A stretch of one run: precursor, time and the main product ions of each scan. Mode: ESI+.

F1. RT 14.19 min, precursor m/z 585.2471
++ [5–25 %] | 95.095, 137.041, 145.027, 178.058, 221.085, 313.182, 331.197, 373.261, 491.202, 509.221, 510.191, 513.265
+++ [> 25 %] | 177.053

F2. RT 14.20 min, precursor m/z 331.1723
++ [5–25 %] | 81.070, 95.084, 109.066, 121.067, 131.089, 178.092, 191.110, 203.105, 203.146, 225.127, 229.122, 243.134, 253.153, 272.167, 275.155, 281.151
+++ [> 25 %] | 177.091, 271.170

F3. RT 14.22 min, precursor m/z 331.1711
++ [5–25 %] | 81.068, 85.026, 95.087, 121.062, 161.094, 178.094, 189.092, 203.099, 215.107, 225.127, 229.122, 243.139, 253.158, 271.169, 272.172, 275.164, 281.165
+++ [> 25 %] | 177.090

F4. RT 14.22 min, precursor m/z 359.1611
++ [5–25 %] | 91.053, 94.071, 109.099, 121.061, 159.078, 189.091, 193.088, 205.086, 217.085, 227.107, 231.100, 232.106, 243.124, 245.113, 281.147, 299.160
+++ [> 25 %] | 93.070, 207.100

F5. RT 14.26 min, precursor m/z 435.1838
++ [5–25 %] | 81.071, 201.055, 221.081, 233.078, 235.102, 241.080, 279.130, 298.154, 307.129, 308.134, 357.167, 386.158
+++ [> 25 %] | 297.148, 325.143, 326.141, 343.154, 385.164, 403.179

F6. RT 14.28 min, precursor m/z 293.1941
+++ [> 25 %] | 67.054, 69.070, 79.053, 81.070, 91.055, 93.071, 95.087, 105.069, 107.085, 109.065, 109.102, 119.085, 121.099, 131.085, 133.101, 147.116, 151.112, 275.201

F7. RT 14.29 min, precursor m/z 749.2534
+++ [> 25 %] | 457.166, 501.120, 515.113, 541.125, 593.332, 671.240, 689.242, 731.257, 732.239, 733.329, 733.527

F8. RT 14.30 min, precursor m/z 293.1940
+++ [> 25 %] | 67.054, 69.070, 79.054, 81.069, 91.056, 93.070, 95.085, 105.071, 107.085, 109.064, 109.100, 119.084, 121.066, 121.100, 131.085, 133.101, 147.116, 275.201

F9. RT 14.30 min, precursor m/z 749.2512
+++ [> 25 %] | 301.070, 501.112, 519.119, 671.294, 672.225, 689.244, 690.221, 731.266, 731.328

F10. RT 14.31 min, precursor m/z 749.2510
++ [5–25 %] | 391.280
+++ [> 25 %] | 487.081, 501.175, 629.331, 671.240, 689.259, 690.248, 707.256, 731.272

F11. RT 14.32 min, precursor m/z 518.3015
++ [5–25 %] | 258.102
+++ [> 25 %] | 104.107, 184.072

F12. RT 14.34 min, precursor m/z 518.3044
+ [≤ 5 %] | 105.108
++ [5–25 %] | 86.097, 131.047, 185.068, 500.317
+++ [> 25 %] | 104.107, 184.074

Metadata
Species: Eremophila lehmanniana
Acquired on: micrOTOF-Q II
Sample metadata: material: leaf extract; phylogenetic clade: h14; setting: southwestern temperate
Title: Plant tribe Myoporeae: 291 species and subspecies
